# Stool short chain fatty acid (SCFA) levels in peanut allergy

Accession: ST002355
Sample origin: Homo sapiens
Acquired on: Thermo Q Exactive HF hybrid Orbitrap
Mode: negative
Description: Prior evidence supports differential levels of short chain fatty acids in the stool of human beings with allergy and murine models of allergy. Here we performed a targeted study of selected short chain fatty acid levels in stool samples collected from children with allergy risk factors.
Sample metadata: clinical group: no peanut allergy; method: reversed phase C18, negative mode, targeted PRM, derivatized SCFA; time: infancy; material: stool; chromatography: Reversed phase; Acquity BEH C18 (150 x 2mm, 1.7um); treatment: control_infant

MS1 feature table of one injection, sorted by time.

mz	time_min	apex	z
270.9488	6.30	5.6e3	-
381.0325	6.30	5.5e3	-
347.1373	6.30	2.5e4	-
282.1290	6.30	7.8e3	-
352.1292	6.30	7.1e3	-
366.8879	6.30	5.6e3	-
222.9060	6.31	5.5e3	-
158.0144	6.31	5.1e3	-
287.0789	6.32	1.6e4	-
199.8990	6.32	8.9e3	-
382.9119	6.32	5.2e3	-
315.0870	6.33	1.2e4	-
309.8799	6.33	6.1e3	-
376.0008	6.33	5.9e3	-
323.9386	6.33	5.4e3	-
240.9248	6.33	5.2e3	-
252.0990	6.33	5.0e3	-
342.1059	6.33	2.5e4	-
257.9191	6.33	1.2e4	-
365.8893	6.33	1.2e4	-
202.9606	6.33	1.0e4	-
166.0138	6.33	7.8e3	-
222.9835	6.33	6.9e3	-
333.8951	6.33	6.3e3	-
179.0343	6.33	6.0e3	-
362.8760	6.34	1.8e4	-
263.1502	6.34	1.2e4	-
347.0978	6.34	5.1e3	-
215.0096	6.34	2.5e4	-
332.9226	6.34	1.1e4	-
199.0020	6.34	9.4e3	-
242.8756	6.34	8.3e3	-
468.8972	6.34	5.1e3	-
180.8124	6.35	8.3e3	-
158.8923	6.35	5.4e3	-
271.9021	6.35	6.8e3	-
199.0971	6.35	6.3e3	-
264.9095	6.35	5.6e3	-
163.0393	6.35	5.5e3	-
182.9211	6.36	1.2e4	-
228.9635	6.36	6.5e3	-
165.8937	6.36	5.8e3	-
337.1159	6.37	1.1e4	-
164.8948	6.37	6.6e3	-
369.9221	6.37	5.7e3	-
266.0785	6.37	5.5e3	-
441.8932	6.37	5.2e3	-
278.0784	6.37	1.2e4	-
256.9373	6.37	5.4e3	-
444.8917	6.37	5.1e3	-
178.9934	6.37	5.0e3	-
173.1177	6.37	4.9e3	-
209.9187	6.38	6.3e3	-
231.9554	6.38	5.5e3	-
185.9155	6.38	5.9e3	-
433.8372	6.38	5.1e3	-
292.8706	6.39	6.1e3	-
177.9516	6.39	5.7e3	-
182.9210	6.39	8.4e3	-
189.0528	6.40	5.6e3	-
252.0263	6.40	6.4e3	-
287.9130	6.40	5.0e3	-
345.8645	6.41	5.6e3	-
171.9404	6.41	5.3e3	-
298.8876	6.41	5.3e3	-
196.9434	6.41	5.0e3	-
243.0108	6.41	7.7e3	-
421.8428	6.41	5.8e3	-
239.1229	6.41	5.6e3	-
220.9127	6.41	5.1e3	-
186.8875	6.41	4.8e3	-
181.0157	6.41	1.2e4	-
168.9232	6.41	5.6e3	-
215.0096	6.42	2.2e4	-
365.8893	6.42	1.0e4	-
199.8992	6.42	7.9e3	-
261.8926	6.42	6.0e3	-
288.9148	6.42	5.0e3	-
191.1445	6.42	1.1e4	-
283.9295	6.42	5.2e3	-
482.8778	6.43	5.8e3	-
365.9027	6.43	4.8e3	-
174.9964	6.43	2.4e4	-
495.8467	6.43	8.8e3	-
198.9222	6.43	5.0e3	-
182.9211	6.44	1.0e4	-
171.0194	6.44	6.8e3	-
292.0580	6.44	1.3e4	-
199.8990	6.44	7.4e3	-
194.9663	6.44	4.9e3	-
263.8896	6.44	5.6e3	-
189.8885	6.44	5.5e3	-
434.8732	6.44	5.1e3	-
384.8629	6.45	6.3e3	-
355.8556	6.45	5.8e3	-
254.9417	6.45	5.6e3	-
199.8989	6.45	9.6e3	-
207.9758	6.45	6.0e3	-
468.8973	6.45	5.8e3	-
237.8976	6.45	5.2e3	-
441.8932	6.45	4.8e3	-
489.8300	6.46	6.0e3	-
269.0459	6.46	1.8e4	-
220.9128	6.46	5.2e3	-
393.2263	6.46	4.8e3	-
174.9151	6.47	2.2e4	-
235.8631	6.47	1.1e4	-
360.9540	6.47	7.0e3	-
207.8781	6.47	5.7e3	-
327.0586	6.47	6.7e3	-
180.8124	6.47	6.6e3	-
390.8925	6.47	5.5e3	-
193.9317	6.47	5.3e3	-
182.9211	6.48	1.3e4	-
271.9246	6.48	6.7e3	-
199.0972	6.48	5.8e3	-
341.9060	6.48	4.9e3	-
199.8991	6.49	8.6e3	-
222.8858	6.49	7.7e3	-
295.9056	6.49	5.0e3	-
423.8436	6.49	5.0e3	-
182.9212	6.50	1.0e4	-
239.0537	6.50	5.1e3	-
174.9964	6.50	2.5e4	-
277.9144	6.50	1.2e4	-
235.9904	6.50	1.2e4	-
252.0991	6.51	1.2e4	-
420.8601	6.51	5.4e3	-
173.1178	6.51	5.3e3	-
395.9617	6.51	5.2e3	-
324.9085	6.51	5.0e3	-
165.9299	6.51	4.8e3	-
339.9121	6.51	8.2e3	-
345.8646	6.51	4.9e3	-
222.9060	6.51	4.8e3	-
166.0138	6.52	6.6e3	-
333.8955	6.52	5.7e3	-
303.9323	6.52	5.6e3	-
160.9147	6.52	5.0e3	-
162.8383	6.52	4.9e3	-
444.8917	6.52	4.9e3	-
206.0569	6.53	1.8e4	-
215.0096	6.53	3.1e4	-
199.8992	6.53	1.0e4	-
160.8413	6.53	5.3e3	-
280.0078	6.54	5.2e3	-
179.0344	6.55	1.1e4	-
318.8752	6.55	7.3e3	-
336.0413	6.55	6.7e3	-
164.8948	6.55	6.0e3	-
165.8937	6.55	5.5e3	-
165.9299	6.56	5.0e3	-
199.8989	6.56	8.5e3	-
199.8991	6.57	1.2e4	-
443.8316	6.57	6.8e3	-
350.8587	6.58	5.6e3	-
380.9232	6.58	5.5e3	-
178.9935	6.58	4.9e3	-
267.8482	6.58	5.3e3	-
189.9207	6.58	5.3e3	-
366.8880	6.58	5.0e3	-
420.8602	6.58	4.8e3	-
207.9758	6.59	5.2e3	-
334.9744	6.59	2.9e4	-
255.9220	6.59	8.3e3	-
180.8124	6.59	6.0e3	-
174.9139	6.60	2.5e4	-
336.9723	6.60	1.9e4	-
180.9288	6.60	1.2e4	-
235.8610	6.60	1.2e4	-
374.0587	6.60	9.0e3	-
383.0064	6.60	6.8e3	-
337.9802	6.60	6.6e3	-
228.9940	6.60	5.7e3	-
363.8890	6.60	4.8e3	-
460.8574	6.60	4.8e3	-
274.0604	6.60	2.2e4	-
335.9824	6.60	1.1e4	-
368.0417	6.60	8.2e3	-
239.0805	6.60	7.8e3	-
207.8773	6.60	5.8e3	-
481.8773	6.60	4.8e3	-
337.1158	6.61	2.0e4	-
352.0766	6.61	1.3e4	-
276.0573	6.61	8.8e3	-
214.9484	6.61	6.3e3	-
334.8809	6.61	5.1e3	-
433.8373	6.61	5.2e3	-
280.0942	6.61	7.3e3	-
344.9795	6.61	5.0e3	-
422.9454	6.62	5.1e3	-
292.8706	6.62	5.1e3	-
318.8752	6.62	5.0e3	-
355.8558	6.63	6.0e3	-
199.8988	6.63	8.3e3	-
242.8758	6.63	6.8e3	-
255.0108	6.64	1.6e4	-
445.1908	6.64	1.5e4	-
196.9463	6.64	9.0e3	-
427.9337	6.64	5.4e3	-
